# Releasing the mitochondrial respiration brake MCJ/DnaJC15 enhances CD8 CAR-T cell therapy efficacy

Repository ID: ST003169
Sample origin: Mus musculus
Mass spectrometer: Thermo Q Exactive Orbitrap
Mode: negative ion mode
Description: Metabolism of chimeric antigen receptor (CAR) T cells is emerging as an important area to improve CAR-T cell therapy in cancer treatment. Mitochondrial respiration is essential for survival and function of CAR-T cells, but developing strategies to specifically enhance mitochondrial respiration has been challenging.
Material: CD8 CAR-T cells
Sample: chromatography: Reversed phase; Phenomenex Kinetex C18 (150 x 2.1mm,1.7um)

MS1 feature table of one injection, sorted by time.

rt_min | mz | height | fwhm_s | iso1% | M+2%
1.29 | 96.971 | 5.8e4 | 4 | - | -
1.30 | 172.098 | 2.4e5 | 2 | 10 | -
1.30 | 80.917 | 2.8e5 | 2 | - | -
1.31 | 78.959 | 4.9e5 | 2 | - | -
1.31 | 98.025 | 2.3e5 | 3 | - | -
1.31 | 74.025 | 1.8e5 | 4 | - | -
1.31 | 96.960 | 1.6e5 | 16 | - | -
1.31 | 115.040 | 1.2e5 | 21 | - | -
1.31 | 86.025 | 1.0e5 | 1 | - | -
1.31 | 176.950 | 7.2e4 | 29 | - | -
1.32 | 83.025 | 4.7e5 | 5 | - | -
1.32 | 126.965 | 4.1e5 | 2 | - | -
1.34 | 75.009 | 2.1e5 | 3 | - | -
1.35 | 177.968 | 3.8e5 | 27 | - | -
1.35 | 112.986 | 3.0e5 | 5 | - | -
1.35 | 80.917 | 2.8e5 | 3 | - | -
1.35 | 140.012 | 1.0e5 | 12 | - | -
1.36 | 121.030 | 6.3e5 | 2 | 7 | -
1.36 | 165.019 | 2.5e5 | 3 | - | -
1.36 | 74.025 | 1.7e5 | 4 | - | -
1.37 | 98.025 | 2.2e5 | 17 | - | -
1.38 | 80.917 | 3.0e5 | 2 | - | -
1.38 | 165.019 | 2.6e5 | 1 | - | -
1.38 | 127.001 | 5.1e5 | 9 | - | -
1.39 | 83.025 | 4.2e5 | 1 | - | -
1.39 | 78.919 | 2.9e5 | 10 | - | -
1.40 | 165.019 | 2.3e5 | 2 | - | -
1.41 | 80.917 | 2.9e5 | 1 | - | -
1.41 | 176.936 | 9.3e4 | 2 | - | -
1.42 | 307.112 | 3.6e5 | 4 | 19 | 6
1.42 | 127.001 | 5.0e5 | 3 | - | -
1.42 | 83.025 | 4.7e5 | 18 | - | -
1.42 | 165.019 | 2.5e5 | 2 | - | -
1.42 | 89.024 | 2.3e5 | 2 | - | -
1.42 | 74.025 | 1.7e5 | 1 | - | -
1.42 | 426.022 | 7.2e4 | 32 | - | -
1.45 | 192.067 | 6.2e5 | 3 | 11 | -
1.45 | 78.959 | 3.7e5 | 4 | - | -
1.45 | 89.024 | 2.2e5 | 1 | - | -
1.45 | 75.009 | 2.2e5 | 6 | - | -
